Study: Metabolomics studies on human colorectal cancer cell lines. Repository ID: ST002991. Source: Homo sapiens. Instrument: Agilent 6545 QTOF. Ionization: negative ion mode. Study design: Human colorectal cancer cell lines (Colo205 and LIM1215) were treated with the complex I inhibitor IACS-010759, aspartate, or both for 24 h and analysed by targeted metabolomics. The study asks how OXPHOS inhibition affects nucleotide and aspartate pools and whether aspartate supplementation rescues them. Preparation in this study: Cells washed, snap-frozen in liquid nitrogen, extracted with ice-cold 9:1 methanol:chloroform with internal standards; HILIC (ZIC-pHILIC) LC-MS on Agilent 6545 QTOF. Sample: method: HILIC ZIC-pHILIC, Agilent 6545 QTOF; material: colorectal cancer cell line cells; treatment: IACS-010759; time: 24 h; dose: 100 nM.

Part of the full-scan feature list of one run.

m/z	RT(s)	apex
743.367	199	2.1e3
383.349	199	2.1e3
130.993	199	8.6e3
535.546	199	6.6e3
645.448	199	4.9e3
340.225	199	4.8e3
181.006	199	4.4e3
843.565	199	4.2e3
817.532	199	3.5e3
411.345	199	3.5e3
632.627	199	3.3e3
291.199	199	3.1e3
645.599	199	3.0e3
660.626	199	2.9e3
535.309	199	2.7e3
222.158	199	2.2e3
824.561	199	2.2e3
888.598	200	9.1e3
741.582	200	8.9e3
419.251	200	8.5e3
672.610	200	6.9e3
802.560	200	5.7e3
755.565	200	4.1e3
331.000	200	3.3e3
875.609	200	3.2e3
341.198	200	3.0e3
667.372	200	2.9e3
782.574	200	2.7e3
553.231	200	2.6e3
621.599	200	2.3e3
701.530	201	9.6e3
495.245	201	8.3e3
698.506	201	6.8e3
854.587	201	6.0e3
718.527	201	5.6e3
659.505	201	5.4e3
816.556	201	4.6e3
495.268	201	4.4e3
496.245	201	4.4e3
770.562	201	3.7e3
309.278	201	3.6e3
770.596	201	2.5e3
719.521	201	2.3e3
343.281	201	2.1e3
562.501	201	7.3e3
713.550	201	6.6e3
698.546	201	5.5e3
644.595	201	5.5e3
279.232	201	4.7e3
709.606	201	3.6e3
637.530	201	3.6e3
632.594	201	3.3e3
754.554	201	3.1e3
534.486	201	3.1e3
309.241	201	3.1e3
826.557	201	2.7e3
441.250	201	2.6e3
480.969	201	2.6e3
397.248	201	2.6e3
688.491	202	1.0e4
752.544	202	8.1e3
777.556	202	5.7e3
620.595	202	4.9e3
730.543	202	4.5e3
599.502	202	3.9e3
756.564	202	3.4e3
664.622	202	3.3e3
758.562	202	3.2e3
894.583	202	3.2e3
740.556	202	3.0e3
687.530	202	2.9e3
634.609	202	2.7e3
879.591	202	2.7e3
825.660	202	2.5e3
279.251	202	2.4e3
723.514	203	1.0e4
738.504	203	7.4e3
254.220	203	6.3e3
361.280	203	5.5e3
845.576	203	5.1e3
397.224	203	4.2e3
674.491	203	3.5e3
673.617	203	3.1e3
254.238	203	3.1e3
871.598	203	2.9e3
686.496	203	2.8e3
355.280	203	2.7e3
697.479	203	2.7e3
266.170	203	2.5e3
833.603	203	8.6e3
326.207	203	6.9e3
353.205	203	6.7e3
266.150	203	5.9e3
852.572	203	4.8e3
437.255	203	4.7e3
303.252	203	4.5e3
195.005	203	4.5e3
674.633	203	4.1e3
828.572	203	3.5e3
591.610	203	3.5e3
508.471	203	2.7e3
432.277	203	2.5e3
771.564	203	2.5e3
527.442	203	2.4e3
830.588	204	6.5e3
753.549	204	6.0e3
672.487	204	5.7e3
284.287	204	5.3e3
824.657	204	4.4e3
534.560	204	3.0e3
731.540	204	2.5e3
759.565	204	2.4e3
555.268	204	2.2e3
328.233	205	7.7e3
312.191	205	6.7e3
874.610	205	5.6e3
298.155	205	5.3e3
305.246	205	5.2e3
380.976	205	4.9e3
328.254	205	4.5e3
305.217	205	4.5e3
291.197	205	4.3e3
739.505	205	4.1e3
689.522	205	3.0e3
592.585	205	2.8e3
437.281	205	2.5e3
438.256	205	2.5e3
339.348	205	2.3e3
808.590	205	6.6e3
330.979	205	6.4e3
329.268	205	5.4e3
305.238	205	4.6e3
357.298	205	4.0e3
420.251	205	3.6e3
441.347	205	3.5e3
769.551	205	3.4e3
430.972	205	3.2e3
644.984	205	2.6e3
330.250	205	2.2e3
611.520	205	2.1e3
315.136	206	9.6e3
715.507	206	8.6e3
873.667	206	7.8e3
673.485	206	7.1e3
623.152	206	6.8e3
183.012	206	4.6e3
315.156	206	4.6e3
443.298	206	3.1e3
371.276	206	2.8e3
686.513	206	2.7e3
263.164	206	2.7e3
297.241	207	5.2e3
327.286	207	5.0e3
689.495	207	4.9e3
304.235	207	3.5e3
398.290	207	3.4e3
871.577	207	2.7e3
357.261	207	2.7e3
285.239	207	2.5e3
713.491	207	2.5e3
497.242	207	2.4e3
251.130	207	2.4e3
329.247	207	7.1e3
441.325	207	5.9e3
362.261	207	3.9e3
269.242	207	3.8e3
623.178	207	3.4e3
356.258	207	3.4e3
475.313	207	2.9e3
733.512	207	2.7e3
250.981	207	2.4e3
443.327	207	2.3e3
562.898	207	2.2e3
227.201	208	1.0e4
301.216	208	6.2e3
277.182	208	5.8e3
688.519	208	5.5e3
227.219	208	5.0e3
418.098	208	4.1e3
299.257	208	3.9e3
826.672	208	3.3e3
342.245	208	3.3e3
429.284	209	3.0e3
429.351	209	2.9e3
369.298	209	2.6e3
269.246	209	4.2e3
875.671	209	2.9e3
442.319	209	2.7e3
321.170	209	2.4e3
345.227	209	2.3e3
380.997	209	2.2e3
834.559	210	7.7e3
285.134	210	4.4e3
277.144	210	4.3e3
303.144	210	4.0e3
736.506	210	3.3e3
241.235	210	2.9e3
178.100	210	2.7e3
416.088	210	2.6e3
626.544	210	2.3e3
